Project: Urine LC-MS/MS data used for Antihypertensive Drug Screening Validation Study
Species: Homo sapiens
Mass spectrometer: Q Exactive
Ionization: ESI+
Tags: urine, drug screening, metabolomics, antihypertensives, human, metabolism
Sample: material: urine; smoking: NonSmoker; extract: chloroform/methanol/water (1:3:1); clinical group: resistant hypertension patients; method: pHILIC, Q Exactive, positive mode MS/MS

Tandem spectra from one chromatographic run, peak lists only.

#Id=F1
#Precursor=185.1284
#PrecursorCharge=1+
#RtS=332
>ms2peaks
126.0915,999
98.0601,559
185.1290,241
70.0650,155
125.1076,154
143.1184,108
100.0753,71
69.0334,58

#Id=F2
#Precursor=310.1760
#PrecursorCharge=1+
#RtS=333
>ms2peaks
130.0502,999
84.0445,659
91.0544,407
129.0654,134
136.0755,111
265.1159,107
147.0768,99
248.0904,68
83.0600,65
247.1093,46
56.0499,39

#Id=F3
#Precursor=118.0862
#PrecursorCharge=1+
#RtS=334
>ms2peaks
58.0656,999
76.0760,358
100.0754,288
118.0859,87

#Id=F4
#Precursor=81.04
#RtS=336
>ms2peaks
54.0344,999
53.9979,383

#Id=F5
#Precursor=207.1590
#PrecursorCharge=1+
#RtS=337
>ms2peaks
89.0596,999
57.0701,325
151.0960,197
55.0547,184
101.0965,160
133.0860,151
124.0868,145
165.1132,122
83.0859,57
107.0699,54
83.0608,43
157.1263,36
148.0871,34
169.1542,33
185.9251,32

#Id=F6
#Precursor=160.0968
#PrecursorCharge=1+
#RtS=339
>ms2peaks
100.0755,999
98.0602,690
142.0865,566
160.0967,314
86.0598,203
70.0650,198
69.0336,159
124.0764,99
59.0494,40
56.0498,38
101.0599,37
57.0337,36
55.0543,36
57.0701,33
72.0811,31

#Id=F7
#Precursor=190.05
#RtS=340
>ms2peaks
162.0549,999
190.0507,451
116.0496,272
89.0388,223
134.0596,63
149.0230,40

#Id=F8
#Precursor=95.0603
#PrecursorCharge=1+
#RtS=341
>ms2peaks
53.9979,999
54.0343,795
95.0602,650
68.0499,146

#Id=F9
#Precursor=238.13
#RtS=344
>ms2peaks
191.8780,999
214.8944,578
64.9274,481
117.0547,260
173.8681,47
57.0337,35

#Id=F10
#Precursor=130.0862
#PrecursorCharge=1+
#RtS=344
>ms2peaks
112.0757,999
84.0810,442
130.0868,435
58.0656,168
84.0445,100
60.0558,74
73.0283,46
71.0606,41
94.0650,34
67.0544,34
95.0496,34

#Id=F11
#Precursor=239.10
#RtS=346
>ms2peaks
239.0989,999
191.8784,117
64.9274,102
91.0544,82
151.0854,77
193.1350,66
197.0897,65
192.8832,58
203.7684,50
59.0494,43
59.9144,41

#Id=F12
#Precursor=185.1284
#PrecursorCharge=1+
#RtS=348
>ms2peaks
126.0915,999
98.0601,560
185.1289,276
125.1076,157
70.0650,148
143.1186,106
69.0334,64
100.0755,51

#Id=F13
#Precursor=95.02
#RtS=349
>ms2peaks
53.9978,999
54.0343,879
68.0497,129

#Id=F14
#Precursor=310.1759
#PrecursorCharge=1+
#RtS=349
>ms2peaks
130.0502,999
84.0446,618
91.0544,427
265.1201,136
129.0655,123
136.0755,113
147.0769,94
83.0602,66
248.0910,59
247.1076,51
56.0499,46
101.0703,33

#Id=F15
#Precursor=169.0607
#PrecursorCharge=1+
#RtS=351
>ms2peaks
123.0550,999
97.0759,354
125.0707,334
169.0602,282
95.0603,239
96.0686,190
105.0368,91
81.0450,88
54.0340,67
70.0652,64
84.0446,62
68.0498,46
100.0755,40

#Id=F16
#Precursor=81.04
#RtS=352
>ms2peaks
54.0343,999
53.9978,402

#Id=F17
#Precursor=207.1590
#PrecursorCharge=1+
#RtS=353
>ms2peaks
89.0596,999
57.0702,361
165.1127,220
101.0965,167
133.0859,150
55.0543,123
151.0959,113
124.0868,112
83.0851,59
107.0699,49
83.0607,44
73.0650,34

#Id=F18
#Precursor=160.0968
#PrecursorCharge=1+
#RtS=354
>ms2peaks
142.0865,999
98.0603,887
100.0756,742
160.0968,426
86.0599,301
70.0650,291
69.0337,234
124.0763,123
101.0599,69
96.0810,64
98.0961,62
72.0811,58
56.0498,57
59.0494,46
68.0497,34
55.0547,33
118.0873,33

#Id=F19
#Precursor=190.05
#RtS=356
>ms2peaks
162.0549,999
190.0486,437
116.0497,222
89.0388,199
149.0230,50
130.0249,34

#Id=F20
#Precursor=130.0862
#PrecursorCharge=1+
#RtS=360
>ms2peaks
112.0758,999
130.0867,585
84.0810,539
58.0655,184
60.0558,103
71.0606,55
84.0444,49
74.0964,44
67.0544,43
73.0283,40
70.0649,37
57.0700,33
85.0517,31

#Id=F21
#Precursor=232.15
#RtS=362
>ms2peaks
85.0287,999
232.1533,313
173.0815,126
60.0810,40

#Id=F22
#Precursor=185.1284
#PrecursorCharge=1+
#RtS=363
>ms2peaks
126.0917,999
98.0602,523
185.1290,262
70.0651,151
125.1076,151
143.1187,73
69.0336,71
100.0756,69

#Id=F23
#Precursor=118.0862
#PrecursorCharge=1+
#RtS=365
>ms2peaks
58.0652,999
76.0754,391
100.0754,311
118.0861,200

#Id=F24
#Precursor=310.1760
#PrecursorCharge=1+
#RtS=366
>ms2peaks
130.0500,999
84.0444,670
91.0542,439
129.0653,142
136.0755,109
265.1198,108
147.0765,93
248.0893,62
83.0608,60
247.1078,48
56.0498,41

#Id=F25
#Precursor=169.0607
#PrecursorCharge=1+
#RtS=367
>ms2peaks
123.0548,999
125.0706,296
97.0757,290
169.0602,243
95.0602,199
96.0684,186
105.0365,85
54.0342,75
81.0448,67
84.0446,57
70.0649,40
68.0497,38
100.0754,33
55.0183,30

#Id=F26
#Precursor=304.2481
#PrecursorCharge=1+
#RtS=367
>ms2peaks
111.1165,999
69.0701,795
199.1686,158
55.0544,112
130.0656,89
53.0023,54

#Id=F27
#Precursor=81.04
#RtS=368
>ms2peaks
54.0343,999
53.9978,408

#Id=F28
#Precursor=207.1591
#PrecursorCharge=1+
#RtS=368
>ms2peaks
89.0596,999
57.0702,304
55.0545,196
124.0866,183
133.0858,166
101.0964,152
165.1130,118
151.0959,98
83.0599,90
107.0698,50
145.1222,34
207.1593,34
107.0614,34
53.0023,32

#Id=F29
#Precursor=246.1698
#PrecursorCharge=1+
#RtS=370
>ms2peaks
85.0285,999
246.1709,342
187.0966,103
171.0625,86
85.9084,42

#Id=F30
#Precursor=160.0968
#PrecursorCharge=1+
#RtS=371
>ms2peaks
98.0601,999
142.0863,947
160.0965,451
70.0650,314
100.0754,314
69.0335,300
86.0604,252
124.0760,124
96.0809,92
98.0959,91
101.0598,61
57.0336,58
112.0757,53
